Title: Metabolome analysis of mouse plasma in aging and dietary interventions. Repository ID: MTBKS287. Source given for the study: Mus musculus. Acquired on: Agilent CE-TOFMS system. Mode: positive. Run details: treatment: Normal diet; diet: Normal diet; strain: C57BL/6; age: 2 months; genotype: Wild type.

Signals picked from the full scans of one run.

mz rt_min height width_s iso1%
153.007 37.05 5.7e3 8 -
165.063 37.05 5.6e3 37 -
134.997 37.05 5.4e3 21 -
103.074 37.05 4.6e3 26 -
68.017 37.05 4.3e3 18 -
219.055 37.05 4.1e3 26 -
162.991 37.05 3.8e3 31 -
135.028 37.05 3.2e3 17 -
97.211 37.05 2.3e3 5 -
84.959 37.05 2.3e3 10 -
67.276 37.07 2.6e3 4 -
64.937 37.07 2.2e3 5 -
68.022 37.09 3.8e3 7 -
125.083 37.09 2.3e3 7 -
66.024 37.11 8.7e3 11 -
66.277 37.11 7.2e3 5 -
129.033 37.11 6.0e3 26 -
68.998 37.13 5.5e3 26 -
64.821 37.15 2.2e3 8 -
66.239 37.16 8.0e3 5 -
66.898 37.16 3.3e3 6 -
125.044 37.16 2.4e3 41 -
203.073 37.16 2.3e3 20 -
195.032 37.18 5.9e3 11 -
97.202 37.18 3.5e3 7 -
64.980 37.18 2.6e3 7 -
67.380 37.18 2.5e3 4 -
354.283 37.21 3.6e3 5 -
66.206 37.22 9.1e3 5 -
425.220 37.22 6.5e3 5 -
116.986 37.22 4.4e3 10 -
101.009 37.22 2.2e3 12 -
161.045 37.23 4.1e3 9 -
251.082 37.23 2.2e3 5 -
107.073 37.24 3.4e3 5 -
84.962 37.27 2.7e3 7 -
134.035 37.27 2.3e3 17 -
153.035 37.28 5.8e3 41 -
66.795 37.28 3.7e3 5 -
67.026 37.28 3.3e3 5 -
66.988 37.28 3.1e3 5 -
64.020 37.28 2.4e3 15 -
197.224 37.28 2.3e3 5 -
135.027 37.29 3.0e3 7 -
87.080 37.29 2.4e3 11 -
67.475 37.33 2.3e3 5 -
129.033 37.34 6.1e3 24 -
66.757 37.34 3.8e3 7 -
297.239 37.34 2.8e3 9 -
66.254 37.35 7.4e3 3 -
225.049 37.35 2.2e3 3 -
151.090 37.36 3.9e3 23 -
84.077 37.36 2.2e3 125 -
97.202 37.37 2.3e3 8 -
207.034 37.38 6.2e3 21 -
211.042 37.38 2.7e3 9 -
219.021 37.38 2.2e3 8 -
311.063 37.39 2.7e3 7 -
129.029 37.42 6.7e3 13 -
107.069 37.42 4.3e3 35 -
67.427 37.42 2.4e3 5 -
77.061 37.46 3.4e3 25 -
425.220 37.47 8.2e3 15 -
97.172 37.47 5.4e3 51 -
83.149 37.47 2.5e3 15 -
297.080 37.48 3.0e3 5 -
65.996 37.49 9.0e3 6 -
223.041 37.51 5.6e3 19 -
237.053 37.51 5.3e3 5 -
63.045 37.52 7.0e3 18 -
135.007 37.52 4.4e3 11 -
197.224 37.53 2.3e3 9 -
225.040 37.54 6.2e3 19 -
108.066 37.54 6.0e3 19 -
187.037 37.54 4.3e3 24 -
97.203 37.54 2.4e3 7 -
203.054 37.55 8.5e3 15 -
109.051 37.55 4.2e3 17 -
128.996 37.55 3.7e3 17 -
296.074 37.55 3.0e3 13 -
67.437 37.55 2.4e3 5 -
67.541 37.55 2.2e3 5 -
66.230 37.56 8.0e3 9 -
192.053 37.56 4.5e3 14 32
68.020 37.56 3.7e3 5 -
131.032 37.56 3.7e3 17 -
297.245 37.56 3.2e3 22 -
87.084 37.56 2.2e3 5 -
265.027 37.57 8.0e3 12 -
235.069 37.57 6.9e3 17 22
249.051 37.57 4.1e3 19 -
200.548 37.57 3.7e3 12 -
123.066 37.57 3.7e3 17 -
156.037 37.57 3.5e3 19 -
219.027 37.57 3.3e3 10 -
67.522 37.57 2.2e3 7 -
251.040 37.58 6.4e3 13 -
174.993 37.58 5.4e3 31 -
177.059 37.58 4.3e3 20 -
66.926 37.58 3.3e3 3 -
